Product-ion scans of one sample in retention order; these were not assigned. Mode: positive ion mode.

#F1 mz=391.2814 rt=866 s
strong (>30%): 113.110 148.994 279.101
medium (5-30%): 71.066 166.962 261.078 346.771 373.289 374.319
weak (<5%): 331.129 347.398

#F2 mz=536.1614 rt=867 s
strong (>30%): 149.044 281.049 299.059 415.034
medium (5-30%): 167.054 221.083 223.062 239.093 341.015 344.974 359.025
weak (<5%): 225.041 283.028 326.963 355.067

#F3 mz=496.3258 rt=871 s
strong (>30%): 183.971 478.278
medium (5-30%): 184.998 185.985
weak (<5%): 104.008 451.427 476.275 479.276

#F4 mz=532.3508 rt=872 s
strong (>30%): 375.169 431.231
medium (5-30%): 104.106 146.981 184.072 417.168 476.241 487.293 532.350
weak (<5%): 133.085 165.090 277.214 319.107 386.275

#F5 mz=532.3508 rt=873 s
strong (>30%): 487.278
medium (5-30%): 431.242 515.349
weak (<5%): 408.324 473.127 476.291 488.078 514.326

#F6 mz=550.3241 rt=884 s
strong (>30%): 491.241 492.251
medium (5-30%): 532.428 533.311
weak (<5%): 180.993 221.034 444.071 489.254 506.155 507.213

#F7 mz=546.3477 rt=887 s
strong (>30%): 184.072 185.076
medium (5-30%): 186.076
weak (<5%): 104.106 124.999

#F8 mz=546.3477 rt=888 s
strong (>30%): 184.016 184.998 528.330 529.332
medium (5-30%): 185.977 527.308
weak (<5%): 124.892 399.305 405.372 526.376

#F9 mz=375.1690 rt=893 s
strong (>30%): 263.045 319.107 375.169

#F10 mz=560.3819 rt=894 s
strong (>30%): 183.929 542.252
medium (5-30%): 487.378 500.266 501.232 515.346 530.242 543.331
weak (<5%): 125.101 240.089 353.238 406.034 419.312 431.288 462.319 470.346 472.308 494.290 502.323 503.544 505.168 516.195 524.606 525.394 532.043 540.229 544.338 551.475

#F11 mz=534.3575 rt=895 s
strong (>30%): 489.266
medium (5-30%): 432.195 433.213 488.262
weak (<5%): 475.331 489.948

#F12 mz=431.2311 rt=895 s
strong (>30%): 98.984 263.045 319.107 375.169 416.238
medium (5-30%): 208.951 373.189 415.235
weak (<5%): 210.949 361.024 388.211

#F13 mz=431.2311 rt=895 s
strong (>30%): 375.108
medium (5-30%): 318.897 320.942 416.222
weak (<5%): 375.875 415.167

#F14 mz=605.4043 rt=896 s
strong (>30%): 547.337
medium (5-30%): 532.163 546.368 588.332
weak (<5%): 265.267 545.249 550.264 553.322 587.349

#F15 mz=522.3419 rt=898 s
strong (>30%): 184.072 185.076
medium (5-30%): 186.076
weak (<5%): 104.107 124.999 504.332

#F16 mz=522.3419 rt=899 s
strong (>30%): 184.039 185.027 504.334
medium (5-30%): 186.016
weak (<5%): 502.409 505.117

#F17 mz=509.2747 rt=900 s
strong (>30%): 184.041 361.112 363.233 453.128 491.345
medium (5-30%): 227.175 290.106 333.744 359.788 385.099 394.077 405.026 416.106 431.176 433.235 447.066 449.234 450.226 451.267 454.267 466.302 473.540 478.541 488.443 490.482 492.274 501.083
weak (<5%): 435.234

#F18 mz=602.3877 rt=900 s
strong (>30%): 542.317 544.297
medium (5-30%): 543.319 551.296 584.339 585.268
weak (<5%): 184.047 240.080 340.215 483.372 486.322 499.090 517.339 528.317 529.242 558.373 582.378

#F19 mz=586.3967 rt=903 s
strong (>30%): 512.163 568.346 569.434
medium (5-30%): 184.103 480.284 487.339 513.306 525.272 526.333 527.352 530.246 534.676 535.473 541.367 555.228 567.519
weak (<5%): 275.986 414.357 470.440 489.313 495.397 505.396 510.384 528.337 543.285 556.267 566.264 577.782

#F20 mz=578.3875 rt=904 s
strong (>30%): 520.370 548.630
medium (5-30%): 184.088 310.956 369.721 414.754 429.296 459.433 479.063 487.222 497.256 504.117 512.262 518.412 519.429 527.507 533.406 536.397 542.346 544.368 547.654 560.470 561.568 570.385
weak (<5%): 234.111 262.142 395.245 465.322

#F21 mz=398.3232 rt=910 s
strong (>30%): 339.217
medium (5-30%): 84.991 219.159 237.201 241.086 255.095 269.136 283.122 340.196
weak (<5%): 149.119 156.998 220.176 227.048 297.231

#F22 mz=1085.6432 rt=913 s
strong (>30%): 146.981 483.245 507.244 542.317 566.317
medium (5-30%): 104.106 337.271 359.253 361.271 383.253
weak (<5%): 198.087

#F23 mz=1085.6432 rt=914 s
strong (>30%): 542.258 566.279
medium (5-30%): 483.206 507.235
weak (<5%): 383.219 534.357 543.016 558.326 566.960 982.620 996.530

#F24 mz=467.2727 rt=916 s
strong (>30%): 449.249
medium (5-30%): 104.134 184.084 313.345 407.154 450.322
weak (<5%): 181.052 210.027 228.237 239.235 253.088 261.152 263.270 295.204 309.153 331.272 389.217 407.940 422.389 431.390 437.243 452.260

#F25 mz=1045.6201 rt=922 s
strong (>30%): 520.378
medium (5-30%): 405.185 483.385 502.237 521.581 526.258 542.317 543.210 544.424 786.144 884.368 894.597 954.209 984.536 988.511 1028.431
weak (<5%): 359.368 484.688 552.457 554.165 627.869 644.371 839.589 889.280 943.738 953.376 993.557 1001.805

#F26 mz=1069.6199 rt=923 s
strong (>30%): 544.336 1008.429
medium (5-30%): 483.817 542.375 543.383 566.314 568.345 712.410 811.149 943.891 977.681 1009.565 1038.990
weak (<5%): 425.276 459.093 483.110 485.405 507.394 521.419 545.168 550.420 713.321 738.472 741.397 772.273 788.267 921.286 1052.559

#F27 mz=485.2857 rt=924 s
strong (>30%): 359.353 377.969 392.859 467.329 476.905
medium (5-30%): 146.960 184.071 185.978 242.040 271.222 291.343 301.144 319.149 361.241 371.191 384.208 393.993 397.462 409.656 422.403 425.156 427.202 428.288 439.756 442.249 443.252 449.250 450.057

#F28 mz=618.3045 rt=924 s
strong (>30%): 104.106 319.192
medium (5-30%): 180.956 236.982 282.039 337.203 439.189 443.184 455.184 473.194 502.257 558.282
weak (<5%): 162.946 184.072 198.966 240.098 254.992 296.055 499.209

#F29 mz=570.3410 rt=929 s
strong (>30%): 104.106 184.072 185.075
medium (5-30%): 105.110 186.076 552.331 570.342
weak (<5%): 124.999

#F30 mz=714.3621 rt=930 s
strong (>30%): 520.361
medium (5-30%): 393.092 422.183 432.076 449.240 470.280 509.463 542.678 544.270 573.727 586.306 611.224 612.020 614.101 615.587 626.214 654.425 655.512 656.366 669.254 670.587 678.151 696.434 697.477 699.826
weak (<5%): 640.352 658.401 660.064

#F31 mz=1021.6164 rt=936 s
strong (>30%): 520.453 542.362 918.515 960.545
medium (5-30%): 454.275 533.209 543.535 544.443 568.942 681.455 684.519 735.022 740.610 876.475 917.447 939.996 957.791 959.603 961.290 962.604 965.417 977.896 979.446 984.539 991.084 999.938 1003.801 1004.461

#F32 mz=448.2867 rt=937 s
strong (>30%): 403.160
medium (5-30%): 329.076 389.275 402.363
weak (<5%): 269.224 390.276 403.815

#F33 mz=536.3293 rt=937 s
strong (>30%): 184.072
medium (5-30%): 149.044 281.049 299.059 344.974 415.033
weak (<5%): 104.106 167.054 221.083 223.061 341.016 359.026

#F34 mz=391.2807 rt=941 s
strong (>30%): 148.921 279.060
medium (5-30%): 71.081 113.068 167.075 261.105 373.257
weak (<5%): 265.134 346.264 349.290

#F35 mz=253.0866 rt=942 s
strong (>30%): 138.109 196.072 235.147 236.179
medium (5-30%): 178.108 181.180 193.153 195.046 207.100 210.996 217.191 221.251
weak (<5%): 81.026 98.128 136.951 138.938 140.160 154.145 169.074 194.126 197.045

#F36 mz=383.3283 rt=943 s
strong (>30%): 247.233 365.296
medium (5-30%): 103.116 109.025 135.082 153.184 159.100 163.181 175.050 227.199 239.169 241.132 253.185 259.194 271.180 285.270 320.325 327.153 338.223 339.015 347.329 353.100 366.330 374.751
weak (<5%): 104.064 185.236 267.175 323.123

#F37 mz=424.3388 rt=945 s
strong (>30%): 161.186 175.174 179.060 189.186 245.125 255.107 263.211 269.092 283.156 365.311 406.169 407.340
medium (5-30%): 97.102 111.137 149.115 156.959 165.151 193.219 207.119 221.244 241.114 253.224 267.235 281.245 295.254 309.222 361.276 379.269

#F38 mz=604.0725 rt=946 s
strong (>30%): 544.347 546.301 552.456 585.396 586.253 587.341 595.015
medium (5-30%): 184.141 256.880 439.297 461.277 471.880 487.200 488.269 499.353 500.330 501.303 522.333 523.549 532.343 543.223 545.118 553.260 558.510 561.380 566.118 569.487 582.552

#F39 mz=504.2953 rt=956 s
strong (>30%): 363.222
medium (5-30%): 361.243 362.227 486.256 487.257
weak (<5%): 445.284

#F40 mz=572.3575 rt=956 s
strong (>30%): 184.072
medium (5-30%): 185.075 186.076
weak (<5%): 554.346

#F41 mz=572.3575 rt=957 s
strong (>30%): 184.006 554.303
medium (5-30%): 184.965 185.985 555.316
weak (<5%): 552.412

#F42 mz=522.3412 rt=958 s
strong (>30%): 504.325
medium (5-30%): 184.033 185.036 186.027 505.107
weak (<5%): 502.316

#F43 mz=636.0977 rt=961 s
strong (>30%): 172.030 576.073 618.225
medium (5-30%): 577.087 619.244
weak (<5%): 172.907 584.360 617.521

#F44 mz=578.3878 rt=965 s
strong (>30%): 520.378 560.405
medium (5-30%): 468.435 484.350 496.275 511.356 515.393 517.214 518.430 521.387 522.388 526.745 527.666 533.398 535.141 541.410 542.452 543.865 549.481 561.281 569.172
weak (<5%): 184.094 199.039 389.276 409.346 502.473 523.137 550.509

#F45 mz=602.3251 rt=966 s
strong (>30%): 542.265
medium (5-30%): 483.272 502.892 543.212 544.300 584.259
weak (<5%): 184.075 499.266 528.320 550.248 557.350 566.298 585.330 593.562

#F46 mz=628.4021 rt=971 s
strong (>30%): 342.242 543.265 568.362 570.415 576.460 583.444 610.461 611.394
medium (5-30%): 142.155 203.057 262.043 328.220 341.245 401.178 512.298 514.432 526.195 528.129 529.469 552.003 554.425 569.308 584.384 592.374 593.294 606.214 621.396 628.405

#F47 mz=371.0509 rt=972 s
strong (>30%): 259.128 328.969 353.153 355.126
medium (5-30%): 129.016 147.039 195.029 241.169 295.043 311.105 354.164
weak (<5%): 111.063 145.098 160.999 203.086 228.137 288.239 302.097 308.366 313.131 315.188 325.328 326.193 327.751 330.016 335.252 352.223 362.218

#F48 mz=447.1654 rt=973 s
strong (>30%): 141.045 289.019 335.065 389.207 391.096 428.372 429.323 431.031
medium (5-30%): 99.091 177.066 223.076 258.925 271.119 279.021 307.152 388.210 430.212 432.131
weak (<5%): 165.113 241.130 253.207 258.169 259.854 383.160 387.261 392.071 401.480 416.796

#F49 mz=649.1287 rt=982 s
strong (>30%): 604.118 631.395 632.489
medium (5-30%): 546.192 577.576 597.512 605.401 627.146
weak (<5%): 177.099 345.238 353.334 378.354 413.218 464.177 479.309 532.336 533.352 575.237 588.381 589.288 590.195 591.320 595.335 598.383 614.295 630.654

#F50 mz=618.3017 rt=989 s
strong (>30%): 546.932 558.249
medium (5-30%): 573.410 601.341
weak (<5%): 499.205 502.209 515.143 541.261 559.281 600.284

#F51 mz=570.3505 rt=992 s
strong (>30%): 183.991 552.330
medium (5-30%): 553.343

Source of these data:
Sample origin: Mus musculus
Preparation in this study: Modified Folch chloroform-methanol-water extraction; lipid layer in methanol; nanoUPLC HSS T3 column, 90 min gradient; Velos Orbitrap, HCD and CID, positive mode.
Material: lung
Method: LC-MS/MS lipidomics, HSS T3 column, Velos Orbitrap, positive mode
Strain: C57BL/6J
Data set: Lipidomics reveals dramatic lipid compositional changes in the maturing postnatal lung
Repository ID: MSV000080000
